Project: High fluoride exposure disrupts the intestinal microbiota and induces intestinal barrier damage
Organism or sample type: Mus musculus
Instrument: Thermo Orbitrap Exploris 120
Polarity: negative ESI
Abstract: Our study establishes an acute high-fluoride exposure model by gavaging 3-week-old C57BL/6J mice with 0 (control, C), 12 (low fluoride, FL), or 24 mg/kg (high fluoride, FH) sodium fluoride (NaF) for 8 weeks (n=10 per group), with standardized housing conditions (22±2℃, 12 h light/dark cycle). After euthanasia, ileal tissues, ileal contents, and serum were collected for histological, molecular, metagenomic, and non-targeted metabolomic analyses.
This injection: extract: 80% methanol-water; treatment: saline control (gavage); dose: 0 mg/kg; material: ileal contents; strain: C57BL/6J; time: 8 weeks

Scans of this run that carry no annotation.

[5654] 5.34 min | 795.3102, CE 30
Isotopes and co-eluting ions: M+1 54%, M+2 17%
99.926 3
116.928 100
117.929 2

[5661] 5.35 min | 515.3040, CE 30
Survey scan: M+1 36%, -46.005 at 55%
469.295 1
515.302 100

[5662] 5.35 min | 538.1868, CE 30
78.959 4
141.960 6
152.995 18
224.069 10
241.217 5
253.217 100
461.140 5
478.158 5
478.293 33
502.165 5

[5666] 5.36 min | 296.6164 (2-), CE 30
96.960 3
134.894 1
296.616 100
496.273 3
497.277 1

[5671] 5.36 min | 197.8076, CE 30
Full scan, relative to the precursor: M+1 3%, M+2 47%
160.842 24
162.839 63
197.808 100

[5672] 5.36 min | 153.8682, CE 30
64.910 1
153.868 100

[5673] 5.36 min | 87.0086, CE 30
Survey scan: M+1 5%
43.019 7
87.009 100

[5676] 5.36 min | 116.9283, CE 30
73.029 1
99.926 1
116.928 100

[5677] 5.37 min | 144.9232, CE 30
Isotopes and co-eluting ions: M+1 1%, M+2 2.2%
100.933 100
144.923 2

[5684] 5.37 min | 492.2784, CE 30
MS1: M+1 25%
78.959 1
80.965 1
96.960 1
152.995 2
297.118 1
433.262 2
434.262 4
446.296 1
456.131 2
492.276 100

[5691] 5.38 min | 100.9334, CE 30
99.926 1
100.933 100

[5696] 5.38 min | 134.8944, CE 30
134.866 2
134.894 100
134.922 1

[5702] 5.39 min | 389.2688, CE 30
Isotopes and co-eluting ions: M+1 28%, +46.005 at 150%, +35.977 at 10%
345.279 1
389.268 100

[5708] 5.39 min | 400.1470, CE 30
103.912 8
114.020 5
118.900 7
119.907 3
124.007 100
135.902 3
283.239 3
284.242 10
364.170 16
400.147 28

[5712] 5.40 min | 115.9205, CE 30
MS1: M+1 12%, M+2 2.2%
99.926 6
115.920 100

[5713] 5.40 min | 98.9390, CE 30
55.019 2
73.081 1
98.939 100

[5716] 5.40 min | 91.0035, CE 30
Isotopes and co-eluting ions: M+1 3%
44.998 100

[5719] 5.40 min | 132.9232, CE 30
100.933 23
115.921 100
116.921 3
132.923 41

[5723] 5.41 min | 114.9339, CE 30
41.998 1
97.931 2
99.926 3
114.934 100

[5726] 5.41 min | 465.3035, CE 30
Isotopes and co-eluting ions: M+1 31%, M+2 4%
96.960 8
465.303 100

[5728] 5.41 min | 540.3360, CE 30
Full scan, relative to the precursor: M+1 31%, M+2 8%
60.038 4
102.933 1
116.928 1
152.995 1
255.231 1
448.208 1
480.309 1
494.212 4
495.205 3
540.335 100

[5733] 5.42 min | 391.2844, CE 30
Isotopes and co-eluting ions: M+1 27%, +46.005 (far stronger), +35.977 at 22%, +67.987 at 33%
292.132 1
391.283 100

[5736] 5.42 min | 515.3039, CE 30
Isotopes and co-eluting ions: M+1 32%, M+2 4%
515.101 1
515.141 1
515.303 100
515.464 1
515.505 1

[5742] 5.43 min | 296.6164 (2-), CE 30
96.960 4
134.894 1
235.207 1
253.134 1
279.195 2
296.616 100
496.272 3
497.279 1

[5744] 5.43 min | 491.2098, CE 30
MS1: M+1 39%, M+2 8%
73.029 7
100.933 32
101.934 11
116.928 60
117.929 25
430.215 7
448.221 16
456.201 7
474.202 63
491.210 100

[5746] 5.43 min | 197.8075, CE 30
160.842 23
162.839 62
197.808 100

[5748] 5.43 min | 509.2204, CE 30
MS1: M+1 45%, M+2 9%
80.965 7
96.960 23
116.928 33
140.011 4
152.996 15
227.033 5
227.201 4
281.248 100
281.288 2
474.207 5

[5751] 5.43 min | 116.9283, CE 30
99.926 2
116.928 100

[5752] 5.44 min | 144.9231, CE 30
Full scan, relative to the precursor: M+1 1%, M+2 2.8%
100.933 100
101.934 2

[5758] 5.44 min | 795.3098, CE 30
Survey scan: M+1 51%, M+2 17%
99.926 4
116.928 100
117.929 3

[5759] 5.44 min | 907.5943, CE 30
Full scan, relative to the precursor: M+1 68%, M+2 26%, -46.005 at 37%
116.928 2
391.285 3
515.304 100
516.307 5
627.486 4

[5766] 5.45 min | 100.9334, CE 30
99.926 1
100.933 100

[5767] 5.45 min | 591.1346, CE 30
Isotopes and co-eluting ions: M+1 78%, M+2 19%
184.864 3
200.858 100
201.858 4
573.124 2
591.133 3

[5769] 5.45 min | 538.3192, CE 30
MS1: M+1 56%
102.933 2
152.996 6
253.217 8
446.206 3
447.204 2
464.217 3
478.294 2
492.215 4
493.210 12
538.319 100

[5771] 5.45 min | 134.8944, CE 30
134.868 3
134.894 100
134.922 1

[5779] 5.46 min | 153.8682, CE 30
153.868 100

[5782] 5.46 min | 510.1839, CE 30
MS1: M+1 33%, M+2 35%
96.960 6
100.933 2
116.928 2
127.870 1
152.995 2
227.201 1
281.248 12
282.252 4
474.208 7
510.184 100

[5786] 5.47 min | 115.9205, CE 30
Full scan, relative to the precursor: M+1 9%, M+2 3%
99.926 5
115.920 100

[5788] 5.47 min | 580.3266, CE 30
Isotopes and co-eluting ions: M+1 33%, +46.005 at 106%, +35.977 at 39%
116.928 1
146.061 1
152.996 2
172.040 7
190.051 4
407.279 3
451.326 2
493.331 1
562.310 2
580.326 100

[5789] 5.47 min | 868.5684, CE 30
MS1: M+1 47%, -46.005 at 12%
152.996 5
196.038 9
279.232 100
280.235 4
327.233 4
328.235 7
475.336 6
476.277 60
476.356 5
477.285 4

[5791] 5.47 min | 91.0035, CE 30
44.998 100

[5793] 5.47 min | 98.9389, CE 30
55.019 1
86.863 1
98.939 100

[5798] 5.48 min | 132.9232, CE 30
100.933 22
115.920 100
116.921 3
132.923 39

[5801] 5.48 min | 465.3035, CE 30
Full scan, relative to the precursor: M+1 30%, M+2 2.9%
96.960 7
465.303 100

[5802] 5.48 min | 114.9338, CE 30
97.931 2
99.926 3
114.934 100

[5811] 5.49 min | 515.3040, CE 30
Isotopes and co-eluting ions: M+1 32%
116.928 1
515.303 100

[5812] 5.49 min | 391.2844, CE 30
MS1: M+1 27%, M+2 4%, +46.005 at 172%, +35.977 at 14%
391.149 1
391.178 1
391.282 100
391.388 1
391.416 1

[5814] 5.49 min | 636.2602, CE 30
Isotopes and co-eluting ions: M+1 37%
116.928 100
117.928 2

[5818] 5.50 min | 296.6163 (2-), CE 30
79.958 1
96.960 4
134.894 1
227.311 1
253.133 1
296.616 100
496.273 3
497.277 1

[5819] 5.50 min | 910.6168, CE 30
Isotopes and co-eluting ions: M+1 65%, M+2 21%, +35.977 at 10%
224.069 3
279.232 27
391.284 100
392.288 5
504.308 33

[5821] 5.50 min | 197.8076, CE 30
160.842 25
162.839 62
197.808 100

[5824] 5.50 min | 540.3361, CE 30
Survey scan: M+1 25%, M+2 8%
60.038 4
255.232 1
301.135 1
432.224 2
433.221 1
448.208 3
449.199 2
494.210 1
495.207 1
540.335 100

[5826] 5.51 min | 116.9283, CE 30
99.926 2
116.928 100

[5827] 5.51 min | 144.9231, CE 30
100.933 100

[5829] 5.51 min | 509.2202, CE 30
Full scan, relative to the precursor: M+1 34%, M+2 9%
80.965 5
96.960 57
116.928 100
140.012 4
152.995 11
227.202 6
281.248 78
463.339 4
473.201 5
474.207 80

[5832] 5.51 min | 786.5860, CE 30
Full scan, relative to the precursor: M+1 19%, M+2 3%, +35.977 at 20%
391.284 49
392.287 100
393.290 83
394.293 25

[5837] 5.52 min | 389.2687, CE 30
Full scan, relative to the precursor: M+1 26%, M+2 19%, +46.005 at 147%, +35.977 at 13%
345.278 1
389.268 100

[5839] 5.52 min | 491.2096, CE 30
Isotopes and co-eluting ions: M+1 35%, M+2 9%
100.933 15
101.934 10
102.931 6
116.928 11
117.929 7
152.996 8
297.118 23
431.215 9
474.201 16
475.202 100

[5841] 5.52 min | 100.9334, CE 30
99.926 1
100.933 100

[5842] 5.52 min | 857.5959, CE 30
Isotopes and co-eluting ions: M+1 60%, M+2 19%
465.303 100
466.307 6

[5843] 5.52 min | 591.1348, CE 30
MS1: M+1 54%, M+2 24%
200.858 100
201.859 5
216.853 2
573.124 2

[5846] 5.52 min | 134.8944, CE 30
117.918 1
134.894 100

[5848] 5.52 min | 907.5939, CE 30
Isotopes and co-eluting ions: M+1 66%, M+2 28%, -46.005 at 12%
391.284 2
491.210 2
492.210 3
515.304 100
516.307 5
627.483 3

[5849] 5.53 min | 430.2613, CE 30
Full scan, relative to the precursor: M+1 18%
79.957 100
80.965 8
350.281 8
392.287 73

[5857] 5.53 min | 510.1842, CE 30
96.960 13
116.928 9
117.928 3
281.248 11
282.251 4
438.187 5
456.198 4
474.207 100
475.208 5
510.183 15

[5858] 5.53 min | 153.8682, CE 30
153.868 100

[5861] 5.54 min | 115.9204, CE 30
99.926 4
115.920 100

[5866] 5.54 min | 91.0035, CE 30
44.998 100

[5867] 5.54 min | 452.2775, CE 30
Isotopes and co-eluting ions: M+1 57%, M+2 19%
214.049 2
255.232 100
256.235 3

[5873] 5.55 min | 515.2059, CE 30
100.933 19
116.928 100
393.184 19
417.183 8
431.162 11
435.194 19

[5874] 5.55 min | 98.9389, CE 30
55.019 1
72.907 1
98.939 100

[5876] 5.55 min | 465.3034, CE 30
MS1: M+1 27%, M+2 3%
96.960 8
465.303 100

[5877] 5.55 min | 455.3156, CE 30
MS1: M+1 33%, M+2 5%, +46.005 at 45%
411.328 1
455.315 100

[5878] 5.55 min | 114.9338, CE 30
97.931 2
99.926 4
114.934 100

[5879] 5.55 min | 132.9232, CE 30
100.933 23
115.920 100
116.920 3
132.923 37

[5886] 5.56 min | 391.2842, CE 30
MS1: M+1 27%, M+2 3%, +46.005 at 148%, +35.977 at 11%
373.248 1
391.284 100

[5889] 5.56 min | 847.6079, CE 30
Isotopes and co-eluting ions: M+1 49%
152.996 2
455.315 100
456.319 6

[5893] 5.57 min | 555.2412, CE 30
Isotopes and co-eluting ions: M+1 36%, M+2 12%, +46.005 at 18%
100.933 19
116.928 3
267.230 1
279.232 1
329.249 1
496.226 1
509.208 1
537.225 3
540.217 6
555.237 100

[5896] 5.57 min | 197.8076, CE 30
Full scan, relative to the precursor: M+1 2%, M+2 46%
160.842 24
162.839 64
197.808 100

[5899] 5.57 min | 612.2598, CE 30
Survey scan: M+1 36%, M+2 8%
113.024 3
116.928 100
117.928 2

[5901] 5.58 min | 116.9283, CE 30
99.926 1
116.928 100

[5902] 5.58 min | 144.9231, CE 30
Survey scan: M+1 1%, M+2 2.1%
100.933 100
101.934 2

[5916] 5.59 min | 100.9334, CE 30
99.926 1
100.933 100

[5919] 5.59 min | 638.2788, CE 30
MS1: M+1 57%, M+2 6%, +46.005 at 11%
98.939 7
100.933 26
116.928 7
496.215 14
558.265 10
576.281 9
592.272 10
620.267 52
621.270 7
638.277 100

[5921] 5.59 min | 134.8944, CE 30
134.868 2
134.894 100
134.922 1

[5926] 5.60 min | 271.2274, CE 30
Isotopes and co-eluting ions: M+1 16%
225.222 1
271.227 100

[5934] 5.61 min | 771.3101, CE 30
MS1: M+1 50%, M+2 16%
99.926 3
116.928 100
117.928 2
279.232 2

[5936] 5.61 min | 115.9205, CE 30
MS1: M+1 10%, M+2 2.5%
99.926 4
115.920 100

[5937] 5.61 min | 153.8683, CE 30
153.868 100

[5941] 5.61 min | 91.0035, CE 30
44.998 100

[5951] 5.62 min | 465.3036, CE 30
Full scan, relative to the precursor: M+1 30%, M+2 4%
96.960 8
465.303 100

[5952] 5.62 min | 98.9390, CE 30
55.019 1
98.939 100

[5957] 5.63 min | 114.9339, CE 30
97.931 2
99.926 3
114.934 100

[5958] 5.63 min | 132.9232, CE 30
100.933 23
115.920 100
116.920 3
132.923 39

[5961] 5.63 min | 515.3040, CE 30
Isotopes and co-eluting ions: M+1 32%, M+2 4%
447.311 1
469.294 1
515.303 100

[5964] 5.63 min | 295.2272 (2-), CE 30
96.960 2
134.895 9
157.087 7
171.103 2
195.138 8
209.155 8
276.820 2
277.217 38
277.256 1
295.227 100

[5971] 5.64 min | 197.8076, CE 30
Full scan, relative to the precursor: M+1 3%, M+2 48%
160.842 24
162.839 68
197.808 100

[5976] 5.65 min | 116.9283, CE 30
99.926 2
116.928 100

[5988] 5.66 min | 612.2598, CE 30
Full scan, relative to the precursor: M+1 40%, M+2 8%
116.928 100
117.929 3

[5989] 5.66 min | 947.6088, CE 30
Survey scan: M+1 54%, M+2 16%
196.038 10
214.048 2
255.232 100
256.236 3
452.277 66
453.281 3
